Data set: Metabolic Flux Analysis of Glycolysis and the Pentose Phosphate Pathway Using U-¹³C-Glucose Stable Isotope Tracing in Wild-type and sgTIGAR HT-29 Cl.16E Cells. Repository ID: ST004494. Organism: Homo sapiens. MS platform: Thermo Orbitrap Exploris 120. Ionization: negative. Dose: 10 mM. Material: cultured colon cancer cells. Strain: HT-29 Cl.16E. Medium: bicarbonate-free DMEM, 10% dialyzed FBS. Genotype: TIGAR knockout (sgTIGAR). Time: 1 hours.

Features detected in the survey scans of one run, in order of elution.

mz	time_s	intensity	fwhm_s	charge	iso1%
231.0235	326	2.6e5	2	-	-
647.2546	326	1.9e5	2	-	-
318.0184	326	3.2e5	5	-	-
168.9894	326	4.3e5	2	-	-
226.1027	326	2.2e5	2	-	-
154.0622	327	5.5e5	7	-	-
112.0517	327	3.9e5	1	-	-
310.0770	327	3.5e5	2	-	-
194.9059	327	1.9e6	6	-	-
243.0623	327	2.9e5	2	1	9
239.0398	328	2.3e5	8	1	9
116.9286	328	1.1e6	2	-	-
143.9915	328	4.6e5	2	-	-
201.0255	328	1.7e6	6	-	-
193.0354	328	4.5e5	3	1	7
278.0130	328	2.3e5	3	-	-
78.9591	329	2.5e5	3	-	-
334.1257	329	7.8e5	4	1	15
116.9725	330	2.5e5	4	-	-
168.9894	330	4.2e5	6	-	-
116.9286	330	1.1e6	6	-	-
112.0517	330	3.8e5	6	-	-
188.0565	330	2.8e5	2	1	9
195.9058	331	3.2e5	11	-	-
203.0231	331	2.6e5	11	-	-
96.9696	331	2.2e5	8	-	-
154.9474	331	1.9e5	8	-	-
143.9915	331	5.8e5	5	-	-
387.0262	331	3.0e5	7	-	-
134.8947	331	4.7e5	5	-	-
117.0194	332	1.3e6	1	-	-
174.0408	332	1.5e6	2	1	7
305.0231	332	4.0e5	8	1	10
119.0261	332	2.7e5	1	-	-
114.0197	332	1.9e5	2	-	-
201.0255	332	1.7e6	4	-	-
130.0510	332	2.0e5	2	-	-
410.9874	332	1.9e5	6	-	-
272.8832	332	2.6e5	9	-	-
223.0200	332	2.6e5	8	-	-
118.0227	332	2.4e5	1	-	-
171.0063	333	2.6e5	1	-	-
221.0044	333	2.3e5	2	-	-
99.0088	333	1.4e6	1	1	6
168.9894	333	3.8e5	1	-	-
201.9969	333	2.1e5	2	-	-
343.0911	334	7.1e5	1	1	12
216.9446	334	4.1e5	2	-	-
174.0165	334	3.5e5	2	-	-
161.0455	334	2.2e5	2	-	-
99.0088	334	1.5e6	1	1	5
258.0385	334	9.4e5	2	1	9
273.9418	334	5.9e5	1	-	-
171.0064	334	5.6e5	2	-	-
243.0275	334	4.1e5	1	-	-
193.0265	334	3.8e5	2	-	-
270.9317	334	2.5e5	1	-	-
134.8947	335	8.9e5	5	-	-
352.0565	335	5.2e5	2	-	-
158.9391	335	2.3e5	3	-	-
294.9934	335	2.0e5	2	-	-
229.0118	335	1.2e6	2	-	-
636.0829	335	9.3e5	2	1	18
328.9372	335	6.9e5	2	-	-
563.0688	335	6.2e5	2	1	25
168.9893	335	5.7e5	3	-	-
954.0804	335	4.1e5	2	2	62
964.5707	335	4.0e5	2	2	60
636.0436	335	3.2e5	2	1	31
945.5960	335	2.3e5	2	2	59
968.5820	335	2.1e5	2	-	-
688.9967	335	1.9e5	2	-	-
650.0381	335	1.7e6	3	1	22
705.9996	335	1.7e6	2	1	34
684.0514	335	1.5e6	2	1	18
634.0762	335	1.4e6	3	1	27
644.0304	335	1.0e6	2	1	13
494.0469	335	1.0e6	2	1	15
111.0200	335	9.8e5	2	-	-
628.5581	335	8.5e5	2	-	-
78.9590	335	8.1e5	4	-	-
953.5783	335	7.5e5	2	1	34
151.5198	335	6.1e5	2	-	-
942.5872	335	6.0e5	2	1	35
211.0013	335	5.7e5	2	-	-
323.0286	335	3.2e5	2	-	-
713.0343	335	2.8e5	3	-	-
943.0878	335	2.8e5	2	2	76
306.5470	335	2.7e5	2	-	-
168.9812	335	2.7e5	2	-	-
858.0748	335	2.5e5	2	-	-
688.0644	335	2.2e5	2	1	51
666.0117	335	2.2e5	3	-	-
216.9846	335	2.1e5	1	-	-
558.0647	335	2.1e5	2	-	-
880.0571	335	2.0e5	2	-	-
975.5619	335	1.9e5	2	-	-
203.0866	335	1.2e6	2	-	-
639.0475	335	8.7e5	2	1	25
194.9058	335	8.4e5	1	-	-
201.0710	335	6.8e5	2	1	21
631.0661	335	6.5e5	2	-	-
632.0692	335	5.2e5	2	1	52
305.5436	335	4.2e5	2	-	-
639.5482	335	3.2e5	2	2	68
136.8917	335	3.0e5	12	-	-
956.5882	335	2.9e5	2	2	66
282.0385	335	2.9e5	4	-	-
96.9601	335	2.0e5	2	-	-
271.9261	336	1.3e6	1	1	10
710.0614	336	1.2e6	3	1	20
732.0409	336	1.1e6	3	1	20
231.0621	336	5.1e5	1	-	-
726.0340	336	4.6e5	3	1	28
196.8949	336	4.5e5	2	-	-
748.0151	336	4.5e5	3	-	-
642.0571	336	3.9e5	1	1	49
172.0008	336	3.7e5	2	-	-
173.0092	336	3.4e5	2	-	-
670.5445	336	2.7e5	2	-	-
87.0087	336	2.4e5	2	-	-
647.0340	336	2.0e5	2	-	-
823.0457	336	1.9e5	2	-	-
691.0399	336	1.9e5	2	-	-
96.9696	336	1.3e6	2	-	-
145.0143	336	4.0e5	2	-	-
160.0251	336	2.6e5	2	-	-
399.9742	336	2.4e5	2	-	-
656.0592	336	2.2e5	3	-	-
101.0244	336	7.2e5	2	-	-
814.0444	336	4.2e5	3	-	-
167.0462	336	3.3e5	1	-	-
203.0230	336	3.1e5	9	-	-
759.1796	336	2.6e5	4	-	-
217.0466	336	2.2e5	2	-	-
253.0500	336	1.9e5	2	-	-
232.0656	336	1.8e5	1	-	-
194.9059	336	1.8e6	2	-	-
146.9660	336	9.0e5	1	-	-
379.0860	337	3.3e5	4	2	50
272.8832	337	2.7e5	2	-	-
174.0408	337	4.4e5	2	-	-
300.0490	338	1.1e6	3	1	10
115.0037	338	6.4e5	5	-	-
129.0193	338	4.1e5	1	-	-
676.0766	338	5.5e5	2	1	33
391.0216	338	5.0e5	2	-	-
619.1174	338	3.7e5	1	1	29
168.9813	338	3.5e5	2	-	-
415.9798	338	3.4e5	2	-	-
444.0280	338	2.2e5	4	-	-
671.0595	338	2.0e5	2	1	28
335.0263	338	1.7e6	3	1	12
654.0947	338	1.3e6	2	1	29
635.1225	338	1.0e6	2	-	-
636.1259	338	9.2e5	2	-	-
396.0383	338	6.6e5	2	1	18
422.0461	338	6.3e5	3	1	23
631.1092	338	5.9e5	2	-	-
173.0091	338	5.6e5	2	-	-
630.1058	338	5.3e5	2	-	-
70.2351	338	4.9e5	2	-	-
649.0779	338	4.3e5	2	1	40
203.0866	338	4.2e5	2	-	-
75.0088	338	3.9e5	1	-	-
319.0585	338	3.8e5	2	-	-
417.0293	338	3.7e5	3	1	22
70.7925	338	3.5e5	2	-	-
140.9868	338	3.3e5	2	-	-
416.9830	338	2.3e5	2	-	-
314.0415	338	2.3e5	2	-	-
342.0721	338	2.2e5	2	-	-
415.9919	338	2.2e5	2	-	-
657.1044	338	2.1e5	2	-	-
410.9752	338	2.0e5	1	-	-
973.1622	338	2.0e5	2	1	39
659.1114	338	1.0e6	2	1	30
87.0087	338	3.9e5	2	-	-
995.1450	338	2.9e5	2	1	55
698.0582	338	2.9e5	2	1	26
138.9801	338	2.6e5	2	-	-
131.0350	338	2.5e5	2	-	-
703.0755	338	2.1e5	2	1	32
220.0841	338	2.0e5	2	-	-
168.0431	339	7.5e5	1	1	7
681.0935	339	4.5e5	2	-	-
339.0396	339	2.0e5	3	-	-
174.0408	339	1.5e6	2	1	8
128.0354	339	7.8e5	3	1	5
156.0303	339	3.8e5	2	-	-
403.0386	339	2.6e5	3	-	-
504.0492	339	2.0e5	4	-	-
251.0036	339	2.0e5	2	-	-
85.0295	339	6.0e5	3	1	11
101.0244	339	3.9e5	2	-	-
103.0401	339	3.4e5	2	-	-
232.0075	339	3.2e5	1	-	-
168.0431	340	1.0e6	2	1	5
243.0986	340	2.3e5	2	-	-
250.0462	340	2.0e5	2	-	-
146.9660	340	1.0e6	1	-	-
143.9915	340	2.3e5	1	-	-
272.8832	340	2.2e5	2	-	-
366.9908	340	2.1e5	11	-	-
415.0623	340	2.6e5	1	-	-
417.9864	341	1.1e6	1	-	-
160.0251	341	7.8e5	1	-	-
412.9695	341	6.8e5	1	-	-
173.0092	341	5.5e5	1	-	-
193.0264	341	4.9e5	2	-	-
87.0087	341	4.0e5	1	-	-
438.0198	341	2.0e5	4	-	-
116.0353	341	2.0e5	1	-	-
453.0181	341	7.4e5	1	-	-
416.0378	341	3.3e5	1	-	-
168.9812	341	3.2e5	1	-	-
336.0693	341	2.5e5	1	-	-
411.0211	341	2.0e5	2	-	-
202.9690	341	1.0e6	2	-	-
550.9952	341	3.6e5	1	-	-
431.0287	341	3.0e5	1	-	-
247.0320	341	2.3e5	2	-	-
393.1085	341	7.3e5	2	-	-
552.9589	341	3.5e5	1	-	-
308.9782	341	2.4e5	3	-	-
412.8697	342	1.6e6	5	-	-
338.9886	342	9.1e5	3	-	-
232.9024	342	4.5e5	5	-	-
160.9297	342	4.1e5	3	-	-
258.9265	342	3.0e5	5	-	-
732.7225	342	2.3e5	3	-	-
202.9323	342	6.6e5	4	-	-
610.7995	342	4.6e5	3	-	-
352.8612	342	2.6e5	2	-	-
290.9677	342	2.5e5	7	-	-
275.0448	342	2.4e5	2	-	-
606.9217	342	2.1e5	3	-	-
564.9082	342	2.0e5	2	-	-
586.8543	342	5.8e5	4	-	-
298.8583	342	5.5e5	2	-	-
420.8681	342	3.4e5	4	-	-
280.9466	342	2.6e5	2	-	-
390.9003	342	1.8e6	5	-	-
412.8822	342	1.6e6	5	-	-
296.8948	342	1.0e6	4	-	-
397.8897	342	6.1e5	3	-	-
388.9445	342	5.0e5	4	-	-
318.9198	342	4.4e5	4	-	-
130.0874	342	4.0e5	43	-	-
804.2177	342	3.8e5	2	1	32
521.9833	342	3.3e5	3	-	-
428.8560	342	2.9e5	5	-	-
316.9096	342	2.7e5	3	-	-
413.8704	342	2.4e5	3	-	-
93.0207	342	2.2e5	5	-	-
418.8826	342	2.2e5	3	-	-
211.0013	342	2.1e5	3	-	-
752.7401	342	2.1e5	5	-	-
488.8772	343	1.0e6	4	-	-
201.0709	343	9.0e5	4	1	22
330.8794	343	6.9e5	3	-	-
654.7636	343	4.3e5	3	-	-
264.9520	343	3.7e5	3	-	-
178.9727	343	3.4e5	8	-	-
684.8308	343	3.2e5	3	-	-
826.7715	343	2.5e5	5	-	-
218.9327	343	2.3e5	4	-	-
518.8450	343	2.3e5	4	-	-
88.9880	343	1.9e5	6	-	-
203.0866	343	1.6e6	4	-	-
260.9391	343	6.8e5	3	-	-
556.7866	343	6.0e5	4	-	-
300.9093	343	3.5e5	3	-	-
676.7453	343	3.4e5	4	-	-
618.7853	343	2.8e5	3	-	-
634.7451	343	2.5e5	4	-	-
296.8822	343	2.5e5	5	-	-
774.7222	343	2.2e5	4	-	-
534.8048	343	7.3e5	4	-	-
532.8286	343	2.7e5	6	-	-
458.8099	343	2.6e5	4	-	-
279.9491	343	1.9e5	5	-	-
510.8590	344	5.5e5	5	-	-
203.0822	344	5.1e5	4	-	-
434.8518	344	3.7e5	7	-	-
706.8128	344	3.3e5	3	-	-
608.8360	344	3.2e5	4	-	-
259.0224	344	3.1e5	2	-	-
513.8225	344	2.8e5	4	-	-
652.7558	344	2.7e5	3	-	-
554.7789	344	2.6e5	4	-	-
276.8612	344	2.3e5	4	-	-
278.8842	344	1.9e5	5	-	-
174.9469	344	1.0e6	6	-	-
804.7895	344	3.1e5	4	-	-
237.9023	344	2.9e5	5	-	-
474.8126	344	2.6e5	4	-	-
414.8651	344	2.5e5	4	-	-
198.9833	344	1.9e5	4	-	-
254.9133	344	1.2e6	4	-	-
356.8614	344	2.9e5	1	-	-
296.8695	344	2.1e5	4	-	-
198.8932	344	5.7e5	6	-	-
188.9533	344	2.5e5	4	-	-
228.0626	344	2.5e5	2	-	-
638.8035	344	2.2e5	2	-	-
229.0830	344	2.2e5	1	-	-
201.9360	344	2.1e5	4	-	-
92.0345	344	2.1e5	2	-	-
653.7800	344	2.0e5	2	-	-
434.8641	345	1.7e6	7	-	-
152.9864	345	9.4e5	2	-	-
535.0373	345	9.1e5	2	-	-
234.0286	345	6.7e5	2	-	-
946.7286	345	2.2e5	2	-	-
630.8184	345	8.1e5	4	-	-
728.7954	345	4.8e5	5	-	-
548.8152	345	2.7e5	5	-	-
532.8410	345	1.2e6	6	-	-
193.0265	345	2.7e5	3	-	-
179.8844	346	4.0e5	5	-	-
265.1479	346	4.0e5	6	1	22
848.7541	346	2.6e5	5	-	-
711.1170	346	2.3e5	2	-	-
290.0882	346	1.7e6	2	1	14
293.0983	346	1.0e6	2	1	8
322.0445	346	7.1e5	2	-	-
370.0544	346	1.9e5	2	-	-
115.0037	346	1.4e6	1	-	-
194.9004	346	1.0e6	6	-	-
166.9751	346	5.5e5	3	-	-
733.0990	346	3.3e5	2	1	27
450.8382	346	2.8e5	7	-	-
736.1088	346	2.4e5	2	-	-
98.9559	346	2.3e5	1	-	-
336.8874	346	1.6e6	6	-	-
652.8007	346	6.7e5	4	-	-
229.0119	346	3.9e5	4	-	-
117.0100	346	3.6e5	1	-	-
74.0247	346	1.9e5	4	-	-
456.8462	347	8.0e5	2	-	-
554.8230	347	7.6e5	5	-	-
750.7778	347	4.0e5	4	-	-
198.8991	347	3.7e5	8	-	-
870.7363	347	2.3e5	2	-	-
176.8899	347	2.2e5	6	-	-
554.8104	347	2.1e5	4	-	-
352.8611	347	2.0e5	3	-	-
318.8768	347	6.6e5	8	-	-
296.9825	347	5.7e5	3	-	-
674.7823	347	3.4e5	3	-	-
772.7599	347	2.2e5	4	-	-
168.9812	347	1.0e6	1	-	-
238.9770	347	5.5e5	2	-	-
576.8052	347	3.7e5	2	-	-
275.0216	348	1.1e6	2	1	11
296.8201	348	2.8e5	2	1	25
134.8947	348	2.4e5	2	-	-
789.0048	348	2.3e5	1	-	-
408.0117	348	2.2e5	2	-	-
691.0268	348	1.5e6	2	1	14
247.0320	348	3.7e5	2	-	-
713.0090	348	3.5e5	2	-	-
331.9478	348	2.6e5	2	-	-
810.9870	348	2.5e5	1	-	-
569.0511	348	2.2e5	1	-	-
593.0498	348	1.2e6	2	-	-
210.0282	348	7.9e5	2	-	-
545.9809	348	5.9e5	2	-	-
323.0286	348	3.5e5	2	-	-
274.0252	348	2.8e5	3	-	-
547.9233	348	2.7e5	1	-	-
643.9586	348	2.3e5	1	-	-
645.9002	348	2.3e5	1	-	-
665.9402	348	1.9e5	1	-	-
201.0255	348	1.6e6	6	-	-
568.0578	348	8.6e5	2	1	42
241.0119	348	8.2e5	2	-	-
804.0857	348	5.7e5	1	-	-
448.0041	348	4.9e5	2	1	16
427.9643	348	3.9e5	2	-	-
525.9411	348	2.7e5	1	-	-
508.0125	349	6.3e5	2	1	26
639.0000	349	4.6e5	1	-	-
659.0400	349	4.3e5	2	-	-
203.0230	349	2.9e5	4	-	-
535.0373	349	2.5e5	2	-	-
120.9809	349	1.7e6	1	-	-
112.0517	349	7.4e5	7	-	-
429.0320	349	4.0e5	2	-	-
409.9537	349	3.2e5	4	-	-
430.0355	349	2.8e5	2	-	-
136.0243	349	1.9e6	3	1	12
308.0055	349	8.6e5	4	-	-
637.0579	349	6.3e5	2	1	23
755.0744	349	3.1e5	3	1	26
102.9702	349	2.5e5	1	-	-
89.0244	349	1.2e6	5	-	-
150.9707	349	5.6e5	2	-	-
73.0205	349	2.9e5	3	-	-
